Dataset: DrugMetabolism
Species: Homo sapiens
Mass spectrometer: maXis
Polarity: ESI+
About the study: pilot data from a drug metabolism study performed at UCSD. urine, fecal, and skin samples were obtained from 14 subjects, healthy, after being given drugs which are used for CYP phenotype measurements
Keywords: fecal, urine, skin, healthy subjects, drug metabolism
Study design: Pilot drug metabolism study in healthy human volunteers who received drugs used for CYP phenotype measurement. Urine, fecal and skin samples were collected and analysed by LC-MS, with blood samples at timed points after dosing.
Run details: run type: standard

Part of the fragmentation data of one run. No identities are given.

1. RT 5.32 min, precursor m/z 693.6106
| MZ | intensity |
| --- | --- |
| 165.055 | 7 |
| 250.119 | 6 |
| 282.335 | 5 |
| 283.267 | 4 |
| 315.260 | 5 |
| 362.851 | 4 |
| 411.318 | 4 |
| 419.860 | 4 |
| 439.064 | 4 |
| 494.683 | 6 |
| 503.804 | 4 |
| 515.299 | 5 |
| 518.200 | 7 |
| 551.243 | 5 |
| 600.684 | 4 |
| 601.599 | 4 |
| 675.619 | 14 |
| 676.607 | 6 |
| 677.871 | 4 |
| 691.356 | 5 |
| 691.454 | 8 |
| 693.614 | 100 |

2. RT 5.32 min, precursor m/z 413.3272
| MZ | intensity |
| --- | --- |
| 80.947 | 9 |
| 82.026 | 9 |
| 133.104 | 6 |
| 283.043 | 8 |
| 354.288 | 8 |
| 355.314 | 8 |
| 357.144 | 8 |
| 374.906 | 6 |
| 396.422 | 14 |
| 413.329 | 100 |

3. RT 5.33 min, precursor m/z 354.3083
| MZ | intensity |
| --- | --- |
| 75.028 | 21 |
| 77.006 | 20 |
| 80.947 | 24 |
| 99.046 | 11 |
| 99.062 | 24 |
| 111.062 | 8 |
| 113.076 | 15 |
| 120.062 | 9 |
| 127.095 | 17 |
| 131.088 | 13 |
| 135.085 | 13 |
| 145.103 | 21 |
| 158.955 | 10 |
| 199.151 | 9 |
| 224.037 | 9 |
| 269.908 | 9 |
| 288.923 | 13 |
| 298.831 | 10 |
| 313.295 | 53 |
| 331.306 | 100 |
| 332.308 | 37 |
| 349.319 | 15 |

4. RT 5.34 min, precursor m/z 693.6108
| MZ | intensity |
| --- | --- |
| 113.993 | 13 |
| 171.100 | 12 |
| 256.822 | 9 |
| 301.017 | 16 |
| 311.298 | 11 |
| 316.778 | 8 |
| 338.792 | 9 |
| 365.019 | 11 |
| 384.788 | 9 |
| 418.725 | 9 |
| 424.318 | 6 |
| 429.729 | 11 |
| 439.319 | 15 |
| 488.475 | 11 |
| 633.928 | 7 |
| 656.211 | 6 |
| 675.595 | 8 |
| 677.599 | 7 |
| 678.597 | 10 |
| 691.357 | 5 |
| 693.615 | 100 |

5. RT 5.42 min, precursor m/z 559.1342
| MZ | intensity |
| --- | --- |
| 80.949 | 8 |
| 184.886 | 3 |
| 196.865 | 3 |
| 216.918 | 7 |
| 225.071 | 7 |
| 249.068 | 3 |
| 283.046 | 3 |
| 284.901 | 4 |
| 301.072 | 4 |
| 335.072 | 5 |
| 356.062 | 9 |
| 357.101 | 4 |
| 369.288 | 4 |
| 374.101 | 3 |
| 402.700 | 3 |
| 456.843 | 4 |
| 483.799 | 3 |
| 499.224 | 3 |
| 499.420 | 6 |
| 500.177 | 5 |
| 539.499 | 3 |
| 559.132 | 100 |

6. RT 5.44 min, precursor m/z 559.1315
| MZ | intensity |
| --- | --- |
| 210.925 | 1 |
| 223.068 | 2 |
| 225.064 | 2 |
| 270.996 | 1 |
| 284.059 | 1 |
| 297.841 | 1 |
| 299.089 | 1 |
| 300.064 | 1 |
| 301.210 | 1 |
| 326.994 | 1 |
| 357.074 | 2 |
| 372.118 | 1 |
| 373.099 | 3 |
| 374.092 | 1 |
| 376.104 | 2 |
| 423.288 | 1 |
| 446.117 | 1 |
| 475.193 | 1 |
| 524.864 | 1 |
| 557.156 | 1 |
| 557.361 | 1 |
| 559.132 | 100 |

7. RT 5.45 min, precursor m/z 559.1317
| MZ | intensity |
| --- | --- |
| 136.992 | 2 |
| 138.911 | 3 |
| 140.070 | 3 |
| 155.110 | 3 |
| 165.023 | 2 |
| 211.001 | 2 |
| 217.069 | 2 |
| 223.061 | 3 |
| 264.863 | 2 |
| 268.997 | 2 |
| 343.014 | 3 |
| 356.076 | 2 |
| 358.875 | 3 |
| 365.202 | 3 |
| 372.104 | 2 |
| 373.101 | 5 |
| 398.883 | 2 |
| 407.362 | 2 |
| 480.652 | 3 |
| 497.278 | 2 |
| 515.267 | 2 |
| 559.132 | 100 |

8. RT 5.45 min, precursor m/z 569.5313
| MZ | intensity |
| --- | --- |
| 80.950 | 5 |
| 152.151 | 6 |
| 223.001 | 5 |
| 267.244 | 5 |
| 272.876 | 5 |
| 282.277 | 7 |
| 291.874 | 5 |
| 293.269 | 6 |
| 300.313 | 13 |
| 312.769 | 7 |
| 339.267 | 5 |
| 401.187 | 7 |
| 441.879 | 6 |
| 471.273 | 5 |
| 493.678 | 5 |
| 514.903 | 5 |
| 528.002 | 5 |
| 551.511 | 16 |
| 552.529 | 5 |
| 559.425 | 5 |
| 567.582 | 10 |
| 569.535 | 100 |

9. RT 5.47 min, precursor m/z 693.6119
| MZ | intensity |
| --- | --- |
| 240.892 | 4 |
| 302.210 | 6 |
| 312.026 | 6 |
| 324.787 | 5 |
| 331.302 | 4 |
| 351.322 | 4 |
| 361.781 | 4 |
| 400.829 | 4 |
| 434.699 | 6 |
| 439.321 | 6 |
| 451.195 | 5 |
| 490.059 | 5 |
| 500.674 | 4 |
| 510.891 | 4 |
| 519.266 | 6 |
| 571.159 | 6 |
| 582.134 | 4 |
| 675.604 | 30 |
| 676.597 | 9 |
| 691.019 | 6 |
| 691.507 | 8 |
| 693.616 | 100 |

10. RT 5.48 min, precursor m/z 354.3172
| MZ | intensity |
| --- | --- |
| 75.029 | 6 |
| 79.022 | 6 |
| 86.103 | 5 |
| 95.019 | 8 |
| 99.060 | 8 |
| 116.061 | 5 |
| 125.097 | 6 |
| 131.089 | 16 |
| 133.081 | 6 |
| 139.150 | 5 |
| 145.090 | 5 |
| 147.085 | 23 |
| 149.099 | 11 |
| 150.101 | 6 |
| 163.117 | 5 |
| 295.288 | 11 |
| 313.291 | 24 |
| 331.307 | 100 |
| 332.311 | 12 |
| 333.297 | 7 |
| 349.318 | 6 |
| 354.317 | 54 |

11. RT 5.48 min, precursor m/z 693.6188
| MZ | intensity |
| --- | --- |
| 191.066 | 3 |
| 196.871 | 6 |
| 216.920 | 4 |
| 228.061 | 4 |
| 281.155 | 3 |
| 284.817 | 4 |
| 332.215 | 5 |
| 358.844 | 4 |
| 415.246 | 4 |
| 462.088 | 4 |
| 491.149 | 4 |
| 519.261 | 3 |
| 614.902 | 3 |
| 655.718 | 5 |
| 674.580 | 3 |
| 675.593 | 4 |
| 677.605 | 5 |
| 678.575 | 3 |
| 679.586 | 3 |
| 691.106 | 7 |
| 691.490 | 7 |
| 693.614 | 100 |

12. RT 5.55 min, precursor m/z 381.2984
| MZ | intensity |
| --- | --- |
| 169.052 | 7 |
| 300.057 | 9 |
| 323.321 | 6 |
| 327.195 | 8 |
| 338.338 | 11 |
| 350.778 | 10 |
| 366.333 | 9 |
| 377.274 | 7 |
| 381.301 | 100 |

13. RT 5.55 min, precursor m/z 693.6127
| MZ | intensity |
| --- | --- |
| 195.125 | 6 |
| 197.079 | 4 |
| 239.124 | 5 |
| 281.297 | 6 |
| 322.120 | 5 |
| 335.062 | 4 |
| 337.236 | 5 |
| 357.191 | 7 |
| 360.967 | 4 |
| 365.784 | 5 |
| 381.270 | 4 |
| 381.296 | 7 |
| 429.225 | 4 |
| 465.731 | 6 |
| 519.284 | 9 |
| 525.202 | 4 |
| 625.285 | 4 |
| 675.624 | 15 |
| 676.593 | 8 |
| 677.591 | 8 |
| 678.611 | 4 |
| 693.620 | 100 |

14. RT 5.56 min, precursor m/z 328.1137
| MZ | intensity |
| --- | --- |
| 150.090 | 19 |
| 182.080 | 8 |
| 197.131 | 11 |
| 271.154 | 11 |
| 289.102 | 10 |
| 296.055 | 9 |
| 299.073 | 13 |
| 310.314 | 7 |
| 311.070 | 24 |
| 312.071 | 15 |
| 326.095 | 100 |
| 326.377 | 9 |

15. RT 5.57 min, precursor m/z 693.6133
| MZ | intensity |
| --- | --- |
| 184.891 | 5 |
| 199.034 | 5 |
| 247.048 | 8 |
| 342.097 | 4 |
| 373.149 | 5 |
| 381.303 | 15 |
| 382.302 | 5 |
| 439.321 | 5 |
| 441.313 | 5 |
| 517.265 | 5 |
| 519.178 | 6 |
| 530.449 | 5 |
| 533.231 | 5 |
| 557.577 | 5 |
| 618.347 | 5 |
| 645.930 | 5 |
| 675.020 | 5 |
| 675.603 | 30 |
| 676.610 | 12 |
| 677.601 | 16 |
| 691.650 | 5 |
| 693.614 | 100 |

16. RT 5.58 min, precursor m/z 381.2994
| MZ | intensity |
| --- | --- |
| 127.033 | 4 |
| 181.162 | 6 |
| 190.909 | 7 |
| 194.929 | 5 |
| 204.981 | 5 |
| 240.855 | 3 |
| 296.292 | 6 |
| 338.335 | 13 |
| 345.102 | 6 |
| 345.322 | 5 |
| 366.300 | 9 |
| 381.301 | 100 |

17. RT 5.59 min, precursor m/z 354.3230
| MZ | intensity |
| --- | --- |
| 75.023 | 13 |
| 79.023 | 6 |
| 80.946 | 10 |
| 99.065 | 6 |
| 100.902 | 7 |
| 112.065 | 7 |
| 127.097 | 7 |
| 129.073 | 6 |
| 131.066 | 6 |
| 131.092 | 13 |
| 135.087 | 8 |
| 145.105 | 8 |
| 147.087 | 7 |
| 217.879 | 7 |
| 295.286 | 14 |
| 296.773 | 6 |
| 313.294 | 37 |
| 314.299 | 17 |
| 331.305 | 100 |
| 332.308 | 19 |
| 349.306 | 6 |
| 354.319 | 51 |

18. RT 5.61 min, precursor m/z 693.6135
| MZ | intensity |
| --- | --- |
| 137.004 | 4 |
| 138.908 | 5 |
| 180.880 | 7 |
| 184.887 | 5 |
| 240.966 | 4 |
| 260.011 | 5 |
| 267.128 | 5 |
| 307.153 | 5 |
| 348.957 | 4 |
| 367.918 | 4 |
| 423.336 | 5 |
| 442.693 | 6 |
| 475.306 | 6 |
| 475.361 | 4 |
| 508.861 | 7 |
| 522.676 | 4 |
| 523.685 | 4 |
| 525.415 | 5 |
| 675.598 | 13 |
| 676.600 | 5 |
| 678.691 | 6 |
| 693.615 | 100 |

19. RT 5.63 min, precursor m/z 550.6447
| MZ | intensity |
| --- | --- |
| 82.946 | 73 |
| 207.100 | 40 |
| 209.006 | 50 |
| 254.908 | 54 |
| 287.322 | 71 |
| 298.351 | 94 |
| 317.135 | 73 |
| 323.956 | 79 |
| 326.877 | 60 |
| 353.278 | 52 |
| 395.257 | 33 |
| 421.235 | 54 |
| 435.781 | 94 |
| 457.984 | 38 |
| 464.756 | 100 |
| 492.246 | 56 |
| 493.384 | 69 |
| 493.997 | 35 |
| 502.364 | 33 |
| 513.378 | 38 |
| 548.353 | 79 |

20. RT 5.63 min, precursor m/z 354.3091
| MZ | intensity |
| --- | --- |
| 75.022 | 9 |
| 77.005 | 15 |
| 86.104 | 10 |
| 98.911 | 11 |
| 99.061 | 12 |
| 111.062 | 12 |
| 113.074 | 15 |
| 127.093 | 9 |
| 129.069 | 12 |
| 147.084 | 14 |
| 177.140 | 14 |
| 185.970 | 9 |
| 260.827 | 9 |
| 295.287 | 16 |
| 296.284 | 13 |
| 301.254 | 10 |
| 313.293 | 41 |
| 314.288 | 19 |
| 314.906 | 10 |
| 331.307 | 100 |
| 332.306 | 27 |
| 350.315 | 15 |

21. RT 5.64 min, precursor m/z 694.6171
| MZ | intensity |
| --- | --- |
| 136.046 | 8 |
| 212.985 | 6 |
| 216.927 | 5 |
| 334.916 | 6 |
| 335.408 | 6 |
| 338.792 | 9 |
| 364.306 | 6 |
| 381.304 | 5 |
| 439.332 | 7 |
| 439.811 | 5 |
| 440.323 | 6 |
| 442.316 | 5 |
| 488.702 | 5 |
| 526.852 | 7 |
| 602.596 | 5 |
| 657.260 | 7 |
| 675.598 | 15 |
| 676.613 | 24 |
| 677.612 | 10 |
| 679.536 | 6 |
| 692.318 | 6 |
| 694.617 | 100 |

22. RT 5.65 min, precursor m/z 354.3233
| MZ | intensity |
| --- | --- |
| 77.003 | 21 |
| 95.009 | 10 |
| 99.059 | 11 |
| 113.075 | 21 |
| 117.072 | 25 |
| 131.092 | 11 |
| 141.108 | 11 |
| 145.106 | 9 |
| 147.083 | 23 |
| 184.887 | 9 |
| 251.278 | 8 |
| 253.293 | 9 |
| 287.247 | 10 |
| 293.287 | 9 |
| 295.279 | 11 |
| 313.293 | 58 |
| 314.297 | 37 |
| 330.289 | 13 |
| 331.304 | 100 |
| 332.308 | 39 |
| 349.315 | 11 |
| 354.322 | 87 |

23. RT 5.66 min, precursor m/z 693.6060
| MZ | intensity |
| --- | --- |
| 162.906 | 16 |
| 198.862 | 21 |
| 270.956 | 21 |
| 293.202 | 21 |
| 312.304 | 16 |
| 333.115 | 16 |
| 353.264 | 25 |
| 382.288 | 21 |
| 385.063 | 21 |
| 439.327 | 27 |
| 508.445 | 15 |
| 525.409 | 14 |
| 525.903 | 20 |
| 526.910 | 24 |
| 603.894 | 21 |
| 674.084 | 26 |
| 675.603 | 100 |
| 676.552 | 25 |
| 677.601 | 44 |
| 678.608 | 23 |
| 690.308 | 15 |
| 691.482 | 30 |

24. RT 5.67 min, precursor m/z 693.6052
| MZ | intensity |
| --- | --- |
| 80.947 | 3 |
| 179.981 | 4 |
| 184.889 | 3 |
| 213.051 | 4 |
| 284.824 | 4 |
| 293.211 | 3 |
| 331.301 | 4 |
| 342.941 | 3 |
| 382.309 | 3 |
| 393.194 | 4 |
| 413.714 | 4 |
| 423.205 | 3 |
| 426.313 | 3 |
| 439.316 | 6 |
| 474.681 | 4 |
| 526.405 | 4 |
| 528.985 | 4 |
| 615.300 | 4 |
| 675.602 | 13 |
| 676.600 | 14 |
| 677.588 | 3 |
| 693.609 | 100 |

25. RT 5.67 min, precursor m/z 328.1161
| MZ | intensity |
| --- | --- |
| 138.905 | 5 |
| 158.966 | 7 |
| 215.068 | 7 |
| 233.881 | 7 |
| 238.083 | 8 |
| 239.049 | 7 |
| 245.952 | 5 |
| 248.889 | 10 |
| 268.049 | 7 |
| 270.067 | 7 |
| 271.923 | 6 |
| 274.071 | 11 |
| 283.205 | 9 |
| 285.074 | 6 |
| 285.089 | 8 |
| 296.049 | 6 |
| 311.071 | 16 |
| 312.076 | 6 |
| 315.091 | 8 |
| 326.095 | 66 |
| 326.309 | 5 |
| 328.114 | 100 |

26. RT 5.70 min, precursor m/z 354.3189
| MZ | intensity |
| --- | --- |
| 75.028 | 12 |
| 80.949 | 6 |
| 97.095 | 8 |
| 101.039 | 5 |
| 111.007 | 4 |
| 111.123 | 5 |
| 117.074 | 4 |
| 131.089 | 11 |
| 145.105 | 5 |
| 173.132 | 5 |
| 244.794 | 4 |
| 295.282 | 13 |
| 311.008 | 4 |
| 313.294 | 38 |
| 314.300 | 16 |
| 331.304 | 100 |
| 332.157 | 4 |
| 332.263 | 5 |
| 332.306 | 18 |
| 333.311 | 6 |
| 349.320 | 6 |
| 354.321 | 38 |

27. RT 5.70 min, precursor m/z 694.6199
| MZ | intensity |
| --- | --- |
| 196.863 | 4 |
| 213.970 | 4 |
| 222.119 | 4 |
| 236.121 | 7 |
| 279.137 | 4 |
| 370.324 | 6 |
| 528.964 | 3 |
| 537.392 | 5 |
| 559.300 | 4 |
| 576.168 | 3 |
| 622.019 | 5 |
| 647.650 | 4 |
| 673.602 | 3 |
| 675.589 | 9 |
| 677.554 | 3 |
| 677.594 | 7 |
| 678.586 | 10 |
| 679.603 | 5 |
| 690.618 | 3 |
| 691.507 | 11 |
| 691.848 | 4 |
| 694.620 | 100 |

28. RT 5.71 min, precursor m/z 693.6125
| MZ | intensity |
| --- | --- |
| 99.063 | 5 |
| 186.034 | 5 |
| 208.895 | 6 |
| 242.852 | 4 |
| 327.804 | 4 |
| 360.741 | 4 |
| 369.770 | 4 |
| 377.781 | 3 |
| 382.297 | 4 |
| 394.836 | 3 |
| 414.972 | 4 |
| 493.878 | 3 |
| 525.905 | 5 |
| 535.327 | 4 |
| 547.370 | 4 |
| 673.314 | 6 |
| 675.601 | 18 |
| 676.594 | 10 |
| 677.593 | 12 |
| 691.193 | 4 |
| 691.391 | 4 |
| 693.616 | 100 |

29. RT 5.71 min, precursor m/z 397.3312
| MZ | intensity |
| --- | --- |
| 184.875 | 9 |
| 210.081 | 9 |
| 224.224 | 9 |
| 256.818 | 5 |
| 258.818 | 8 |
| 280.983 | 6 |
| 283.096 | 8 |
| 293.177 | 8 |
| 321.321 | 5 |
| 335.850 | 12 |
| 347.005 | 16 |
| 351.188 | 9 |
| 367.193 | 6 |
| 368.315 | 11 |
| 379.315 | 15 |
| 397.330 | 100 |

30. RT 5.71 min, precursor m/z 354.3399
| MZ | intensity |
| --- | --- |
| 85.101 | 8 |
| 95.018 | 8 |
| 97.105 | 8 |
| 99.063 | 6 |
| 117.085 | 5 |
| 125.137 | 7 |
| 131.094 | 7 |
| 135.085 | 14 |
| 166.124 | 7 |
| 226.932 | 5 |
| 234.134 | 7 |
| 242.859 | 9 |
| 275.297 | 5 |
| 282.176 | 7 |
| 295.281 | 9 |
| 305.266 | 5 |
| 313.293 | 23 |
| 324.732 | 7 |
| 331.306 | 100 |
| 332.280 | 6 |
| 333.306 | 16 |
| 352.172 | 8 |

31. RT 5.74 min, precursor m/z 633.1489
| MZ | intensity |
| --- | --- |
| 149.052 | 2 |
| 223.060 | 1 |
| 224.066 | 1 |
| 297.078 | 1 |
| 299.062 | 1 |
| 300.087 | 2 |
| 300.950 | 1 |
| 355.068 | 1 |
| 356.071 | 3 |
| 357.069 | 4 |
| 358.058 | 1 |
| 359.075 | 1 |
| 371.103 | 3 |
| 372.106 | 6 |
| 373.107 | 4 |
| 374.097 | 2 |
| 376.107 | 1 |
| 430.087 | 1 |
| 445.126 | 2 |
| 447.119 | 4 |
| 518.276 | 1 |
| 633.150 | 100 |

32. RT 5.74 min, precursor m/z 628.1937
| MZ | intensity |
| --- | --- |
| 207.032 | 13 |
| 223.067 | 54 |
| 224.062 | 11 |
| 225.059 | 10 |
| 266.999 | 14 |
| 281.051 | 48 |
| 282.052 | 9 |
| 285.011 | 16 |
| 297.084 | 24 |
| 299.064 | 37 |
| 341.025 | 14 |
| 355.069 | 80 |
| 356.071 | 37 |
| 357.068 | 15 |
| 359.027 | 18 |
| 371.103 | 100 |
| 372.104 | 41 |
| 373.099 | 24 |
| 374.103 | 9 |
| 429.088 | 36 |
| 445.118 | 26 |
| 446.126 | 11 |

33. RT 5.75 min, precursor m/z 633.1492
| MZ | intensity |
| --- | --- |
| 223.064 | 2 |
| 224.067 | 1 |
| 225.059 | 1 |
| 285.009 | 1 |
| 286.010 | 1 |
| 300.058 | 1 |
| 342.018 | 1 |
| 355.072 | 1 |
| 356.073 | 3 |
| 357.069 | 3 |
| 358.071 | 2 |
| 361.025 | 1 |
| 371.099 | 4 |
| 372.106 | 2 |
| 373.096 | 4 |
| 374.075 | 1 |
| 374.102 | 1 |
| 429.090 | 1 |
| 431.091 | 1 |
| 437.210 | 1 |
| 447.124 | 1 |
| 633.150 | 100 |

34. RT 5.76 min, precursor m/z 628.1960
| MZ | intensity |
| --- | --- |
| 149.044 | 8 |
| 207.035 | 12 |
| 223.063 | 37 |
| 224.068 | 13 |
| 225.043 | 18 |
| 267.001 | 10 |
| 281.052 | 11 |
| 282.054 | 9 |
| 285.014 | 9 |
| 297.085 | 12 |
| 299.063 | 17 |
| 341.016 | 19 |
| 355.070 | 100 |
| 356.072 | 24 |
| 357.069 | 15 |
| 359.026 | 19 |
| 371.106 | 88 |
| 372.104 | 15 |
| 373.100 | 27 |
| 429.085 | 17 |
| 445.119 | 23 |
| 446.122 | 10 |

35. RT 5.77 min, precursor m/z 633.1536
| MZ | intensity |
| --- | --- |
| 138.005 | 2 |
| 206.115 | 3 |
| 223.924 | 2 |
| 224.065 | 2 |
| 225.061 | 3 |
| 229.948 | 2 |
| 275.082 | 2 |
| 291.227 | 2 |
| 298.086 | 2 |
| 302.058 | 2 |
| 329.238 | 2 |
| 346.784 | 3 |
| 357.068 | 5 |
| 371.126 | 3 |
| 372.110 | 2 |
| 373.103 | 5 |
| 384.225 | 2 |
| 430.166 | 2 |
| 448.132 | 2 |
| 572.885 | 3 |
| 576.844 | 2 |
| 633.147 | 100 |

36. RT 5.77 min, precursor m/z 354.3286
| MZ | intensity |
| --- | --- |
| 79.023 | 8 |
| 95.014 | 25 |
| 113.076 | 9 |
| 117.072 | 18 |
| 121.866 | 9 |
| 127.069 | 10 |
| 131.090 | 31 |
| 133.096 | 11 |
| 141.115 | 15 |
| 142.068 | 14 |
| 145.102 | 11 |
| 151.146 | 10 |
| 207.930 | 13 |
| 255.049 | 11 |
| 295.284 | 11 |
| 313.299 | 22 |
| 314.294 | 11 |
| 329.278 | 11 |
| 331.268 | 9 |
| 331.301 | 100 |
| 332.309 | 39 |
| 349.320 | 20 |

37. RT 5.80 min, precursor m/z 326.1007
| MZ | intensity |
| --- | --- |
| 80.946 | 17 |
| 126.114 | 10 |
| 134.063 | 9 |
| 137.060 | 10 |
| 190.042 | 11 |
| 214.076 | 11 |
| 225.073 | 11 |
| 243.884 | 19 |
| 282.319 | 17 |
| 285.075 | 20 |
| 285.284 | 12 |
| 286.008 | 14 |
| 288.094 | 10 |
| 290.111 | 9 |
| 295.134 | 21 |
| 296.035 | 10 |
| 307.904 | 9 |
| 308.918 | 13 |
| 309.129 | 14 |
| 310.051 | 21 |
| 311.074 | 23 |
| 326.098 | 100 |

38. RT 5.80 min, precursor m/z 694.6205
| MZ | intensity |
| --- | --- |
| 137.012 | 7 |
| 209.893 | 6 |
| 240.920 | 7 |
| 309.232 | 8 |
| 312.294 | 8 |
| 324.235 | 6 |
| 339.340 | 7 |
| 442.179 | 9 |
| 526.907 | 6 |
| 527.398 | 7 |
| 528.172 | 7 |
| 530.701 | 7 |
| 585.872 | 7 |
| 618.321 | 7 |
| 675.607 | 30 |
| 676.608 | 31 |
| 677.598 | 10 |
| 680.599 | 9 |
| 691.443 | 11 |
| 692.535 | 7 |
| 692.897 | 8 |
| 694.620 | 100 |

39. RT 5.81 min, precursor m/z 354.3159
| MZ | intensity |
| --- | --- |
| 77.005 | 13 |
| 85.047 | 5 |
| 99.063 | 7 |
| 103.057 | 9 |
| 113.077 | 5 |
| 115.970 | 5 |
| 117.073 | 6 |
| 125.063 | 5 |
| 129.070 | 10 |
| 131.088 | 17 |
| 147.083 | 5 |
| 159.119 | 5 |
| 192.143 | 7 |
| 251.273 | 5 |
| 253.243 | 5 |
| 254.295 | 6 |
| 295.191 | 4 |
| 296.302 | 5 |
| 313.294 | 16 |
| 331.301 | 100 |
| 332.309 | 32 |
| 349.328 | 13 |

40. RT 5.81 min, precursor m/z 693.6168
| MZ | intensity |
| --- | --- |
| 171.010 | 3 |
| 181.056 | 5 |
| 202.215 | 4 |
| 206.897 | 3 |
| 254.820 | 3 |
| 260.158 | 5 |
| 293.142 | 3 |
| 300.810 | 3 |
| 317.206 | 3 |
| 341.903 | 3 |
| 377.231 | 4 |
| 389.782 | 3 |
| 466.852 | 3 |
| 489.443 | 4 |
| 524.482 | 3 |
| 524.902 | 3 |
| 587.226 | 4 |
| 637.119 | 3 |
| 675.607 | 20 |
| 676.606 | 9 |
| 691.457 | 6 |
| 693.616 | 100 |

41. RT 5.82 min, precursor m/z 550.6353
| MZ | intensity |
| --- | --- |
| 122.933 | 6 |
| 147.120 | 6 |
| 184.950 | 5 |
| 193.083 | 5 |
| 206.899 | 6 |
| 213.987 | 4 |
| 233.149 | 5 |
| 296.263 | 5 |
| 299.308 | 6 |
| 299.351 | 5 |
| 332.318 | 5 |
| 367.198 | 5 |
| 379.281 | 6 |
| 382.300 | 6 |
| 387.187 | 5 |
| 458.718 | 4 |
| 490.305 | 5 |
| 507.229 | 4 |
| 509.715 | 4 |
| 524.200 | 6 |
| 524.408 | 7 |
| 550.627 | 100 |

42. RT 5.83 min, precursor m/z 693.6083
| MZ | intensity |
| --- | --- |
| 174.994 | 20 |
| 190.926 | 21 |
| 240.889 | 20 |
| 249.186 | 23 |
| 251.134 | 31 |
| 279.919 | 24 |
| 323.005 | 23 |
| 331.300 | 31 |
| 357.149 | 21 |
| 408.353 | 23 |
| 411.006 | 26 |
| 439.334 | 27 |
| 446.213 | 20 |
| 533.929 | 21 |
| 576.378 | 20 |
| 581.535 | 25 |
| 637.158 | 22 |
| 675.475 | 31 |
| 675.602 | 100 |
| 676.626 | 72 |
| 677.586 | 24 |
| 691.475 | 23 |

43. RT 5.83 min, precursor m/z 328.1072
| MZ | intensity |
| --- | --- |
| 83.011 | 14 |
| 150.088 | 10 |
| 197.081 | 8 |
| 202.139 | 7 |
| 209.076 | 7 |
| 263.899 | 8 |
| 265.895 | 7 |
| 269.131 | 7 |
| 278.089 | 6 |
| 283.072 | 6 |
| 285.077 | 7 |
| 293.083 | 10 |
| 297.091 | 9 |
| 298.951 | 10 |
| 299.078 | 7 |
| 310.085 | 8 |
| 311.090 | 7 |
| 314.088 | 13 |
| 315.091 | 7 |
| 326.098 | 55 |
| 326.379 | 11 |
| 328.111 | 100 |

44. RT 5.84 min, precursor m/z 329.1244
| MZ | intensity |
| --- | --- |
| 150.094 | 25 |
| 162.912 | 24 |
| 183.058 | 32 |
| 184.894 | 20 |
| 195.074 | 21 |
| 227.087 | 27 |
| 239.240 | 48 |
| 251.064 | 27 |
| 252.108 | 21 |
| 258.177 | 52 |
| 260.060 | 34 |
| 263.889 | 51 |
| 280.112 | 38 |
| 288.091 | 20 |
| 297.144 | 26 |
| 298.163 | 25 |
| 299.046 | 22 |
| 299.096 | 20 |
| 313.271 | 27 |
| 317.112 | 29 |
| 327.096 | 100 |
| 327.351 | 28 |

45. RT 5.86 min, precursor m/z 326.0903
| MZ | intensity |
| --- | --- |
| 80.947 | 19 |
| 80.963 | 19 |
| 136.046 | 19 |
| 150.099 | 24 |
| 180.048 | 31 |
| 217.885 | 16 |
| 226.114 | 19 |
| 233.894 | 20 |
| 243.854 | 16 |
| 244.032 | 14 |
| 255.117 | 13 |
| 278.080 | 23 |
| 280.108 | 19 |
| 282.279 | 21 |
| 285.056 | 16 |
| 285.148 | 23 |
| 285.912 | 22 |
| 296.049 | 27 |
| 311.069 | 100 |
| 312.102 | 21 |
| 313.089 | 21 |

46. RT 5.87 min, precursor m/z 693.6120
| MZ | intensity |
| --- | --- |
| 107.970 | 4 |
| 263.124 | 3 |
| 301.136 | 4 |
| 339.167 | 3 |
| 353.863 | 3 |
| 358.823 | 3 |
| 373.235 | 3 |
| 409.856 | 3 |
| 439.331 | 5 |
| 440.314 | 6 |
| 477.393 | 4 |
| 499.394 | 3 |
| 510.442 | 5 |
| 519.165 | 3 |
| 524.405 | 3 |
| 582.371 | 3 |
| 636.154 | 3 |
| 638.977 | 3 |
| 675.603 | 18 |
| 676.607 | 13 |
| 677.593 | 7 |
| 693.615 | 100 |

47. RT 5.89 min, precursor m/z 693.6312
| MZ | intensity |
| --- | --- |
| 96.922 | 23 |
| 225.082 | 31 |
| 306.198 | 23 |
| 311.289 | 32 |
| 343.779 | 33 |
| 382.839 | 30 |
| 392.737 | 30 |
| 395.729 | 28 |
| 403.747 | 22 |
| 431.760 | 28 |
| 439.319 | 36 |
| 477.769 | 23 |
| 488.934 | 32 |
| 582.817 | 28 |
| 648.971 | 28 |
| 675.592 | 100 |
| 676.598 | 77 |
| 677.577 | 25 |
| 679.472 | 51 |
| 679.567 | 30 |
| 688.346 | 23 |
| 691.235 | 24 |

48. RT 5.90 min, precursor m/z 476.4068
| MZ | intensity |
| --- | --- |
| 80.944 | 13 |
| 82.945 | 10 |
| 90.979 | 7 |
| 107.968 | 10 |
| 198.863 | 7 |
| 206.898 | 9 |
| 208.093 | 12 |
| 209.976 | 5 |
| 242.846 | 9 |
| 258.817 | 7 |
| 285.196 | 9 |
| 327.829 | 9 |
| 335.953 | 9 |
| 363.163 | 7 |
| 419.232 | 12 |
| 473.387 | 8 |
| 474.678 | 6 |
| 476.412 | 100 |

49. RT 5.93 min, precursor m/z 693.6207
| MZ | intensity |
| --- | --- |
| 107.967 | 4 |
| 173.085 | 4 |
| 211.005 | 4 |
| 360.324 | 6 |
| 360.999 | 4 |
| 371.913 | 4 |
| 384.685 | 4 |
| 406.899 | 5 |
| 438.209 | 8 |
| 439.319 | 4 |
| 461.326 | 5 |
| 487.095 | 4 |
| 515.256 | 5 |
| 529.997 | 5 |
| 618.683 | 4 |
| 675.507 | 4 |
| 675.600 | 31 |
| 676.593 | 7 |
| 677.582 | 13 |
| 678.599 | 7 |
| 691.953 | 4 |
| 693.615 | 100 |

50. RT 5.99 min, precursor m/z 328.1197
| MZ | intensity |
| --- | --- |
| 162.870 | 9 |
| 195.076 | 6 |
| 217.879 | 6 |
| 227.119 | 8 |
| 233.901 | 7 |
| 238.100 | 9 |
| 245.882 | 13 |
| 265.892 | 8 |
| 268.967 | 10 |
| 269.128 | 8 |
| 285.907 | 8 |
| 291.122 | 8 |
| 296.050 | 16 |
| 311.075 | 10 |
| 312.081 | 6 |
| 313.090 | 8 |
| 314.094 | 15 |
| 325.940 | 7 |
| 326.045 | 7 |
| 326.095 | 100 |

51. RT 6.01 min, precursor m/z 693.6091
| MZ | intensity |
| --- | --- |
| 200.045 | 4 |
| 238.950 | 3 |
| 302.801 | 3 |
| 328.740 | 4 |
| 342.769 | 3 |
| 360.327 | 3 |
| 377.119 | 3 |
| 386.990 | 3 |
| 460.690 | 4 |
| 523.259 | 3 |
| 524.605 | 3 |
| 562.434 | 3 |
| 593.567 | 3 |
| 599.781 | 4 |
| 619.310 | 3 |
| 637.349 | 3 |
| 675.599 | 14 |
| 676.602 | 3 |
| 677.603 | 10 |
| 689.478 | 5 |
| 691.542 | 3 |
| 693.614 | 100 |

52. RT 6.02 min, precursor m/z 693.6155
| MZ | intensity |
| --- | --- |
| 163.150 | 5 |
| 192.940 | 5 |
| 206.887 | 5 |
| 238.997 | 5 |
| 298.159 | 4 |
| 301.163 | 5 |
| 302.805 | 5 |
| 358.819 | 6 |
| 401.734 | 4 |
| 438.193 | 5 |
| 442.316 | 7 |
| 481.814 | 4 |
| 547.626 | 5 |
| 579.258 | 6 |
| 655.002 | 5 |
| 659.876 | 5 |
| 671.614 | 5 |
| 675.585 | 10 |
| 677.566 | 7 |
| 677.599 | 5 |
| 691.520 | 10 |
| 693.618 | 100 |

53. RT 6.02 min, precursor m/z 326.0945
| MZ | intensity |
| --- | --- |
| 107.966 | 11 |
| 137.100 | 9 |
| 167.159 | 8 |
| 178.058 | 8 |
| 184.992 | 12 |
| 240.896 | 7 |
| 243.888 | 16 |
| 249.239 | 8 |
| 255.119 | 16 |
| 263.894 | 11 |
| 267.121 | 15 |
| 269.129 | 7 |
| 278.247 | 10 |
| 279.902 | 9 |
| 280.104 | 10 |
| 284.816 | 7 |
| 296.040 | 18 |
| 297.050 | 20 |
| 311.071 | 16 |
| 312.082 | 8 |
| 313.083 | 9 |
| 326.095 | 100 |

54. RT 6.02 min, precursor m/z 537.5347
| MZ | intensity |
| --- | --- |
| 80.946 | 5 |
| 83.022 | 8 |
| 190.900 | 7 |
| 197.118 | 5 |
| 216.926 | 9 |
| 238.093 | 6 |
| 254.241 | 5 |
| 254.828 | 6 |
| 256.261 | 6 |
| 281.299 | 35 |
| 282.278 | 100 |
| 283.294 | 19 |
| 284.809 | 6 |
| 293.248 | 7 |
| 299.307 | 56 |
| 371.168 | 6 |
| 381.809 | 7 |
| 382.779 | 6 |
| 419.382 | 7 |
| 420.245 | 7 |
| 497.279 | 5 |
| 537.543 | 50 |

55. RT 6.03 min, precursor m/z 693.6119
| MZ | intensity |
| --- | --- |
| 81.028 | 3 |
| 184.887 | 4 |
| 191.903 | 3 |
| 270.980 | 3 |
| 347.792 | 3 |
| 356.940 | 4 |
| 361.851 | 3 |
| 371.162 | 4 |
| 384.686 | 3 |
| 439.319 | 3 |
| 440.326 | 5 |
| 467.189 | 3 |
| 513.419 | 4 |
| 625.285 | 3 |
| 628.209 | 4 |
| 637.059 | 4 |
| 675.603 | 15 |
| 677.618 | 4 |
| 678.583 | 3 |
| 688.320 | 3 |
| 690.524 | 6 |
| 693.615 | 100 |

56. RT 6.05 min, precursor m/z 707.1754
| MZ | intensity |
| --- | --- |
| 178.061 | 7 |
| 191.889 | 10 |
| 206.889 | 11 |
| 223.067 | 8 |
| 254.818 | 9 |
| 260.819 | 8 |
| 299.839 | 7 |
| 315.190 | 7 |
| 359.055 | 7 |
| 418.840 | 7 |
| 430.092 | 7 |
| 432.715 | 9 |
| 437.199 | 9 |
| 455.006 | 7 |
| 476.006 | 12 |
| 513.030 | 7 |
| 537.392 | 10 |
| 543.414 | 10 |
| 622.339 | 8 |
| 681.031 | 7 |
| 687.523 | 8 |
| 707.169 | 100 |

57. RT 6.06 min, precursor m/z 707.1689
| MZ | intensity |
| --- | --- |
| 180.876 | 1 |
| 223.065 | 1 |
| 224.060 | 1 |
| 267.002 | 1 |
| 284.030 | 1 |
| 287.007 | 2 |
| 301.060 | 1 |
| 357.073 | 1 |
| 359.031 | 1 |
| 371.101 | 1 |
| 373.099 | 1 |
| 374.088 | 1 |
| 429.097 | 1 |
| 430.092 | 1 |
| 431.088 | 2 |
| 446.116 | 1 |
| 449.124 | 1 |
| 474.756 | 1 |
| 504.118 | 1 |
| 526.277 | 1 |
| 532.690 | 1 |
| 707.169 | 100 |

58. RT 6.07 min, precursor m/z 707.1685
| MZ | intensity |
| --- | --- |
| 223.062 | 2 |
| 224.068 | 1 |
| 225.059 | 1 |
| 267.001 | 1 |
| 286.013 | 1 |
| 297.084 | 1 |
| 298.084 | 1 |
| 343.017 | 1 |
| 355.069 | 1 |
| 356.071 | 2 |
| 357.065 | 1 |
| 360.032 | 1 |
| 372.100 | 2 |
| 373.104 | 3 |
| 374.105 | 1 |
| 413.871 | 1 |
| 431.084 | 1 |
| 445.129 | 1 |
| 447.125 | 1 |
| 494.833 | 1 |
| 559.520 | 1 |
| 707.169 | 100 |

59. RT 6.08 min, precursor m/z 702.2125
| MZ | intensity |
| --- | --- |
| 221.091 | 10 |
| 223.065 | 43 |
| 224.063 | 13 |
| 267.000 | 12 |
| 281.050 | 21 |
| 285.014 | 17 |
| 286.009 | 10 |
| 297.082 | 26 |
| 299.061 | 37 |
| 341.020 | 9 |
| 355.069 | 100 |
| 356.068 | 19 |
| 357.072 | 13 |
| 359.029 | 24 |
| 360.035 | 11 |
| 371.103 | 79 |
| 373.104 | 12 |
| 429.092 | 43 |
| 431.087 | 16 |
| 445.122 | 28 |
| 446.133 | 13 |
| 447.111 | 22 |

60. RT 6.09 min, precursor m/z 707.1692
| MZ | intensity |
| --- | --- |
| 278.294 | 2 |
| 300.060 | 2 |
| 312.785 | 2 |
| 356.063 | 4 |
| 357.071 | 3 |
| 358.070 | 2 |
| 360.034 | 3 |
| 361.020 | 3 |
| 373.094 | 2 |
| 377.937 | 3 |
| 404.753 | 2 |
| 429.089 | 4 |
| 431.087 | 2 |
| 447.116 | 3 |
| 608.720 | 2 |
| 644.011 | 3 |
| 645.005 | 2 |
| 674.464 | 2 |
| 694.349 | 3 |
| 703.001 | 2 |
| 705.485 | 3 |
| 707.167 | 100 |
